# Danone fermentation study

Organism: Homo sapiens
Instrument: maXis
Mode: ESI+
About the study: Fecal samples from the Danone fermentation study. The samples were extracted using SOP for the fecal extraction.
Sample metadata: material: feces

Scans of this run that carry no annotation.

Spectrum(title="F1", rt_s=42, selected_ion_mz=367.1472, mz=[130.144, 137.131, 157.081, 162.010, 167.075, 169.072, 177.015, 179.013, 179.068, 182.046, 182.063, 184.078, 188.070, 192.072, 202.083, 209.071, 209.117, 222.088, 223.043, 228.061, 232.904, 233.082, 243.023, 247.101, 248.031, 268.130, 274.926, 322.133, 330.085, 347.103, 348.152, 349.135, 351.130, 365.102, 365.136, 367.147], I=[4, 3, 7, 5, 4, 3, 4, 4, 4, 3, 3, 5, 4, 4, 3, 4, 5, 4, 7, 3, 4, 19, 4, 4, 5, 4, 4, 4, 4, 4, 4, 11, 4, 9, 100, 16])

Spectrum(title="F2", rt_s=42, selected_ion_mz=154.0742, mz=[78.993, 100.027, 109.062, 109.099, 114.043, 115.006, 130.029, 130.913, 131.050, 134.946, 135.078, 136.107, 141.037, 149.013, 149.047, 151.998, 154.074], I=[5, 8, 6, 7, 23, 5, 10, 6, 12, 11, 5, 12, 10, 7, 6, 10, 100])

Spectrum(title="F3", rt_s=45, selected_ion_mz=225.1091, mz=[83.045, 94.066, 101.058, 102.050, 105.033, 113.968, 114.102, 118.064, 119.088, 123.040, 126.058, 140.072, 143.018, 148.992, 154.068, 154.939, 162.056, 166.090, 166.960, 177.953, 183.074, 187.002, 193.093, 195.966, 196.105, 197.077, 200.969, 201.083, 203.791, 206.079, 207.071, 207.113, 213.984, 215.123, 223.140, 225.112], I=[20, 10, 27, 10, 20, 15, 12, 14, 10, 10, 26, 11, 10, 11, 13, 11, 10, 13, 11, 9, 11, 11, 12, 10, 13, 20, 12, 15, 10, 14, 11, 29, 14, 10, 11, 100])

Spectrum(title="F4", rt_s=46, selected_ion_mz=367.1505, mz=[142.080, 151.023, 156.081, 157.083, 168.082, 177.049, 197.052, 212.074, 224.066, 230.082, 233.079, 243.097, 314.099, 332.109, 350.132, 365.136, 367.147], I=[3, 5, 5, 6, 5, 3, 3, 5, 5, 4, 10, 7, 4, 8, 5, 100, 25])

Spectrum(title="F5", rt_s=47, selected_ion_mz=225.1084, mz=[82.065, 83.045, 91.974, 101.060, 125.073, 126.054, 127.108, 130.981, 133.106, 134.068, 139.008, 141.955, 146.041, 146.058, 151.083, 159.968, 160.051, 162.060, 162.092, 165.101, 168.064, 179.038, 183.036, 184.035, 189.107, 191.066, 191.116, 192.887, 197.049, 200.964, 201.051, 206.084, 207.102, 207.141, 221.032, 225.110], I=[10, 12, 8, 10, 8, 48, 14, 8, 10, 21, 16, 9, 16, 13, 12, 10, 10, 17, 16, 11, 16, 9, 13, 8, 8, 10, 8, 10, 9, 8, 8, 9, 22, 10, 13, 100])

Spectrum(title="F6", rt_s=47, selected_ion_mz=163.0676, mz=[85.090, 105.034, 119.051, 124.026, 131.035, 133.044, 139.039, 144.045, 150.985, 151.052], I=[26, 100, 14, 23, 29, 30, 44, 17, 14, 24])

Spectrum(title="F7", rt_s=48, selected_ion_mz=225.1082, mz=[101.058, 112.071, 117.977, 122.054, 122.099, 126.054, 136.937, 140.961, 143.003, 149.059, 150.966, 152.072, 161.952, 172.948, 177.958, 179.126, 181.137, 194.049, 203.129, 206.074, 207.090, 208.024, 208.159, 209.088, 209.161, 210.075, 221.035, 223.041, 225.108], I=[7, 7, 5, 6, 5, 25, 8, 6, 10, 9, 5, 7, 5, 6, 5, 9, 6, 5, 7, 6, 5, 5, 8, 5, 4, 5, 5, 5, 100])

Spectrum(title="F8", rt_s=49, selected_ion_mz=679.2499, mz=[337.104, 338.112, 365.137, 366.139, 367.149, 404.172], I=[52, 16, 100, 25, 4, 3])

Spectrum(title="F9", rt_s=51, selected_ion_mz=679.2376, mz=[209.993, 337.105, 338.105, 339.113, 365.076, 365.137, 366.139, 367.137, 530.141, 584.140], I=[4, 47, 14, 6, 4, 100, 25, 7, 4, 3])

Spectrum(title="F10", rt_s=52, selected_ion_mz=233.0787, mz=[86.093, 93.066, 99.985, 114.054, 117.994, 132.083, 135.050, 145.925, 163.054, 163.068, 169.084, 174.042, 177.033, 179.066, 186.063, 189.000, 190.999, 197.015, 198.103, 209.060, 214.105, 215.029, 218.069, 223.048, 233.077], I=[5, 3, 5, 3, 3, 5, 4, 4, 3, 3, 5, 5, 4, 4, 4, 6, 3, 7, 4, 12, 5, 3, 4, 4, 100])

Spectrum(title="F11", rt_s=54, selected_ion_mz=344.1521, mz=[77.038, 105.033, 162.058, 163.074, 164.077, 178.088, 183.099, 184.103, 211.009, 326.149, 342.178], I=[5, 13, 3, 100, 7, 3, 28, 7, 5, 3, 4])

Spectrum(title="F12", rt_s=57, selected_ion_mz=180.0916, mz=[91.053, 98.989, 107.082, 123.014, 125.098, 126.062, 127.048, 132.079, 133.030, 139.962, 141.003, 143.106, 144.062, 145.017, 151.071, 153.049, 153.077, 157.974, 159.042, 160.041, 162.078, 162.143, 170.948, 171.084, 172.082, 174.068, 178.226, 180.092], I=[5, 4, 6, 4, 13, 5, 5, 4, 5, 3, 3, 22, 4, 3, 4, 3, 3, 3, 4, 4, 9, 4, 4, 79, 9, 6, 3, 100])

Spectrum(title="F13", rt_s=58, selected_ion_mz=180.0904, mz=[83.087, 101.034, 105.072, 109.042, 118.048, 121.069, 125.096, 127.044, 129.025, 131.023, 142.062, 143.084, 143.106, 144.061, 151.040, 151.073, 153.046, 155.035, 157.048, 158.923, 160.066, 162.082, 162.154, 164.034, 167.096, 171.083, 171.166, 172.089, 175.982, 177.015, 180.090], I=[2, 3, 2, 3, 6, 3, 10, 3, 3, 3, 4, 2, 8, 6, 3, 4, 3, 2, 3, 4, 3, 5, 3, 2, 2, 73, 3, 3, 2, 4, 100])

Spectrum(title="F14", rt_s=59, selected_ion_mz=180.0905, mz=[83.083, 115.007, 118.047, 125.100, 127.046, 135.060, 136.115, 143.104, 159.084, 162.081, 164.071, 168.093, 171.086, 180.090], I=[4, 3, 10, 4, 4, 3, 4, 7, 4, 6, 3, 4, 100, 79])

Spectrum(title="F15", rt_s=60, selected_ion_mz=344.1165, mz=[105.033, 163.076, 183.099, 184.104, 194.039, 237.059], I=[8, 23, 100, 7, 5, 14])

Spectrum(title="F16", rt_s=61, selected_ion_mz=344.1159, mz=[105.030, 163.075, 164.077, 181.085, 183.099, 184.103, 194.040, 205.086, 237.058, 238.061, 326.105], I=[7, 31, 4, 3, 100, 8, 3, 6, 42, 7, 5])

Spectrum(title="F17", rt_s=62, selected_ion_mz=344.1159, mz=[105.034, 163.075, 164.080, 176.026, 181.088, 182.089, 183.099, 184.103, 190.060, 191.073, 193.030, 194.042, 198.051, 204.024, 205.083, 206.084, 207.098, 208.048, 221.106, 225.062, 237.060, 238.060, 239.072, 240.066, 265.099, 284.129, 285.129, 326.104, 344.111], I=[6, 84, 10, 3, 3, 3, 100, 12, 3, 4, 5, 11, 3, 4, 10, 5, 6, 3, 5, 3, 86, 9, 5, 5, 3, 4, 4, 12, 7])

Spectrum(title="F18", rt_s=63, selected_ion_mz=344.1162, mz=[105.034, 163.075, 164.080, 175.071, 179.018, 181.083, 182.090, 183.072, 183.098, 184.100, 189.057, 193.034, 194.039, 204.026, 205.084, 223.064, 225.059, 237.058, 238.058, 239.069, 285.138, 310.123, 326.107, 327.111, 344.121], I=[13, 100, 11, 4, 8, 11, 5, 4, 94, 10, 5, 4, 5, 3, 13, 3, 5, 84, 15, 4, 4, 3, 24, 5, 5])

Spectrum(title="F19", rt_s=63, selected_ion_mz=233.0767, mz=[98.974, 105.031, 107.003, 113.024, 159.093, 163.078, 166.046, 179.006, 187.056, 196.102, 197.022, 206.992, 214.058, 215.031, 223.030, 229.035, 233.077], I=[7, 7, 10, 4, 6, 6, 7, 5, 4, 8, 7, 7, 8, 18, 7, 4, 100])

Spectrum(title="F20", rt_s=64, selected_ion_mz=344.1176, mz=[105.033, 149.058, 161.060, 162.965, 163.076, 164.061, 164.077, 179.015, 181.085, 183.098, 184.098, 185.078, 185.106, 190.060, 193.032, 194.039, 196.053, 205.087, 206.089, 207.008, 207.101, 208.091, 222.030, 225.057, 225.103, 233.076, 237.057, 238.060, 256.077, 311.074, 314.108, 321.089, 326.106, 328.100, 344.115], I=[25, 5, 3, 3, 100, 4, 9, 5, 16, 48, 8, 3, 3, 8, 4, 4, 3, 18, 4, 5, 4, 3, 7, 6, 3, 4, 98, 24, 4, 3, 9, 4, 19, 4, 6])

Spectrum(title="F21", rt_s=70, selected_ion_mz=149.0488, mz=[99.078, 105.033, 106.039, 121.066, 123.085, 125.031, 126.036, 127.005, 133.043, 138.054, 139.033, 141.100], I=[5, 100, 5, 6, 5, 6, 5, 4, 3, 6, 6, 9])

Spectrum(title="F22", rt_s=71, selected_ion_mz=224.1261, mz=[77.038, 95.054, 105.032, 114.096, 118.087, 125.095, 126.057, 131.975, 136.075, 150.017, 153.108, 156.981, 159.962, 163.025, 167.074, 173.015, 177.118, 179.015, 183.097, 189.132, 190.960, 192.060, 195.057, 202.023, 203.063, 205.037, 205.987, 206.068, 213.975, 221.065, 224.126], I=[7, 10, 15, 5, 17, 5, 8, 6, 12, 11, 8, 8, 10, 5, 6, 6, 5, 10, 8, 5, 5, 11, 6, 11, 5, 5, 7, 11, 7, 4, 100])

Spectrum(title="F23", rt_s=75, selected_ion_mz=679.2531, mz=[337.105, 338.105, 339.120, 365.088, 365.134, 366.139, 367.136], I=[72, 12, 4, 4, 100, 22, 6])

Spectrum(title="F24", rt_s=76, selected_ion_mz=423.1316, mz=[117.004, 123.044, 136.017, 139.040, 148.046, 152.993, 160.992, 161.096, 163.035, 165.055, 165.096, 179.068, 193.850, 199.063, 204.052, 205.080, 215.026, 225.112, 229.019, 265.071, 273.080, 279.949, 291.028, 291.086, 292.058, 292.089, 309.070, 327.015, 338.190, 346.089, 349.185, 367.104, 371.089, 387.033, 396.436, 421.142], I=[5, 19, 4, 46, 5, 6, 7, 5, 4, 15, 7, 6, 5, 6, 5, 8, 5, 5, 7, 5, 7, 7, 8, 100, 7, 22, 6, 5, 5, 8, 7, 5, 8, 5, 5, 5])

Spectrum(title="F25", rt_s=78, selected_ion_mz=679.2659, mz=[337.105, 338.103, 365.136, 366.139], I=[44, 8, 100, 10])

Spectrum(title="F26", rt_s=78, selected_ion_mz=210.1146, mz=[92.052, 96.044, 105.033, 121.051, 130.040, 140.043, 145.100, 146.057, 146.083, 147.080, 149.060, 150.063, 151.072, 166.068, 179.023, 193.135, 193.158, 196.118], I=[8, 15, 19, 6, 5, 4, 6, 6, 6, 5, 100, 6, 7, 6, 5, 6, 6, 8])

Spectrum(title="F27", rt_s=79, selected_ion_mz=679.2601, mz=[265.102, 337.102, 337.191, 338.110, 365.136, 366.138, 367.134], I=[4, 48, 3, 11, 100, 21, 6])

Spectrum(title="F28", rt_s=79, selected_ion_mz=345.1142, mz=[105.033, 161.061, 163.075, 164.083, 176.082, 181.086, 191.069, 193.029, 194.037, 205.086, 206.088, 207.012, 222.035, 225.060, 237.058, 238.061, 239.062, 326.106, 327.105], I=[7, 3, 14, 5, 3, 11, 5, 3, 8, 13, 4, 9, 4, 5, 100, 12, 3, 13, 4])

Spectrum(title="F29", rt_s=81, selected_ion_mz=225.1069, mz=[93.067, 105.035, 111.963, 118.081, 122.070, 124.077, 125.024, 128.080, 132.978, 147.079, 151.035, 159.965, 165.139, 167.072, 176.029, 179.104, 180.103, 182.082, 188.058, 193.043, 194.029, 202.975, 207.100, 215.026, 225.108], I=[8, 7, 10, 6, 11, 15, 6, 9, 7, 5, 5, 5, 6, 9, 9, 7, 5, 11, 7, 8, 7, 6, 13, 7, 100])

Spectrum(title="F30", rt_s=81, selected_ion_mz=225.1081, mz=[101.023, 101.059, 105.033, 113.960, 117.980, 126.051, 134.094, 141.958, 143.959, 149.054, 151.981, 154.941, 159.965, 160.977, 163.041, 164.008, 165.003, 167.031, 171.007, 182.977, 187.068, 189.134, 190.060, 191.992, 194.045, 194.940, 198.951, 207.067, 207.103, 223.098, 225.111], I=[6, 4, 21, 4, 4, 5, 4, 4, 4, 3, 4, 5, 4, 6, 4, 4, 4, 3, 4, 4, 3, 3, 6, 6, 4, 4, 3, 4, 5, 3, 100])

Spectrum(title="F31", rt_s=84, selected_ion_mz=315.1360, mz=[105.033, 149.059, 150.063], I=[10, 100, 11])

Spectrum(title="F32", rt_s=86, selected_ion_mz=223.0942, mz=[85.066, 115.080, 128.067, 134.006, 159.964, 168.017, 170.058, 171.035, 180.945, 182.952, 194.058, 201.044, 204.031, 204.137, 206.123, 208.100, 214.087, 219.067, 223.092], I=[7, 8, 7, 5, 11, 5, 5, 9, 11, 10, 8, 4, 5, 5, 7, 9, 9, 5, 100])

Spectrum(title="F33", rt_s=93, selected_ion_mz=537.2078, mz=[158.031, 162.056, 223.094, 225.110, 256.077, 337.105, 338.108, 339.114, 365.131], I=[3, 4, 7, 12, 3, 100, 23, 3, 4])

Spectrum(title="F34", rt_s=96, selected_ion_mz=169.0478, mz=[81.034, 93.073, 95.087, 108.085, 109.030, 110.030, 110.976, 111.009, 111.045, 116.000, 123.066, 124.083, 126.032, 139.001, 140.008, 141.055, 149.020, 152.079, 158.070, 160.047, 162.044, 169.048], I=[6, 3, 4, 4, 23, 6, 4, 5, 11, 5, 7, 7, 19, 4, 5, 27, 3, 4, 11, 5, 4, 100])

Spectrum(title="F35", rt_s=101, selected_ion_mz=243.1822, mz=[84.080, 102.091, 105.030, 112.048, 120.091, 123.119, 124.081, 124.110, 132.038, 132.175, 143.083, 148.026, 165.128, 177.004, 179.005, 179.061, 183.053, 184.176, 189.044, 192.033, 197.980, 198.039, 203.029, 215.022, 217.042, 217.065, 221.046, 225.092, 231.055, 231.077, 235.059, 243.183], I=[8, 13, 6, 6, 10, 16, 9, 5, 6, 6, 7, 8, 11, 9, 10, 7, 8, 6, 6, 8, 8, 7, 10, 7, 9, 8, 7, 7, 7, 9, 6, 100])

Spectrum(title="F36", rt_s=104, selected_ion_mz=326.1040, mz=[86.063, 87.057, 88.038, 97.102, 101.058, 139.043, 153.060, 156.100, 166.080, 167.032, 171.069, 175.119, 179.007, 181.048, 181.076, 183.073, 189.103, 191.091, 204.076, 206.081, 207.110, 211.059, 214.085, 226.125, 234.050, 234.144, 235.046, 236.094, 237.060, 239.077, 262.066, 267.132, 279.080, 282.028, 324.152, 326.109], I=[12, 15, 12, 17, 14, 17, 14, 14, 12, 15, 13, 13, 19, 22, 14, 19, 19, 17, 13, 29, 32, 12, 12, 20, 11, 11, 21, 24, 38, 17, 14, 11, 21, 16, 38, 100])

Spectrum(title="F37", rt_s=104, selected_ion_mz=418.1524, mz=[77.040, 119.049, 137.058, 139.036, 147.046, 151.038, 152.035, 163.073, 164.039, 165.057, 169.014, 179.088, 193.045, 197.014, 207.063, 208.063, 233.073, 233.963, 249.025, 266.088, 273.178, 274.132, 283.965, 285.077, 291.083, 303.022, 303.085, 304.092, 305.088, 336.063, 341.889, 343.871, 387.160, 397.211, 415.050, 416.206], I=[5, 5, 5, 5, 20, 23, 8, 7, 5, 5, 6, 8, 7, 6, 10, 5, 6, 5, 7, 6, 7, 6, 5, 12, 7, 7, 100, 19, 5, 7, 8, 8, 5, 7, 7, 13])

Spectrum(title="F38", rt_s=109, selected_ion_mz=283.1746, mz=[84.079, 89.060, 107.899, 133.083, 135.098, 158.992, 159.084, 167.147, 177.114, 180.996, 183.995, 192.103, 193.133, 197.121, 205.192, 207.065, 211.088, 219.054, 219.097, 221.144, 225.228, 235.054, 237.159, 239.098, 239.151, 243.062, 251.064, 252.090, 259.039, 266.102, 269.079, 270.087, 271.041, 275.104, 281.134, 283.175], I=[10, 61, 11, 51, 12, 10, 14, 9, 16, 11, 8, 8, 9, 8, 9, 10, 9, 9, 12, 8, 9, 10, 9, 8, 11, 12, 17, 9, 8, 11, 11, 22, 10, 16, 11, 100])

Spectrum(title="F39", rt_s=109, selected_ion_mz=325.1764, mz=[109.090, 118.964, 119.061, 122.068, 139.076, 146.103, 149.079, 161.083, 167.038, 169.046, 173.084, 175.086, 176.979, 178.928, 181.087, 182.083, 187.019, 190.066, 194.040, 195.096, 196.040, 205.088, 206.097, 207.014, 207.113, 208.114, 222.029, 225.122, 236.109, 237.055, 238.057, 269.129, 284.082, 305.185, 323.162, 325.176], I=[2, 4, 2, 3, 2, 4, 2, 3, 3, 3, 2, 5, 3, 3, 4, 2, 2, 3, 3, 4, 2, 5, 5, 2, 43, 7, 2, 4, 3, 17, 4, 3, 3, 3, 4, 100])

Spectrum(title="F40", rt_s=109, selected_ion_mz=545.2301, mz=[132.079, 143.072, 154.061, 158.095, 159.100, 169.091, 170.058, 188.068, 197.081, 204.072, 214.085, 215.082, 217.058, 231.114, 232.115, 233.052, 233.078, 233.113, 237.064, 257.066, 278.161, 285.075, 285.204, 287.061, 337.104, 338.106, 367.167, 373.009, 386.152, 390.145, 408.200, 440.919, 454.099, 462.032, 469.989, 526.164], I=[4, 4, 4, 37, 7, 12, 5, 6, 4, 4, 30, 4, 6, 100, 25, 5, 8, 8, 5, 5, 7, 4, 5, 5, 77, 10, 4, 4, 6, 5, 5, 5, 5, 5, 5, 5])
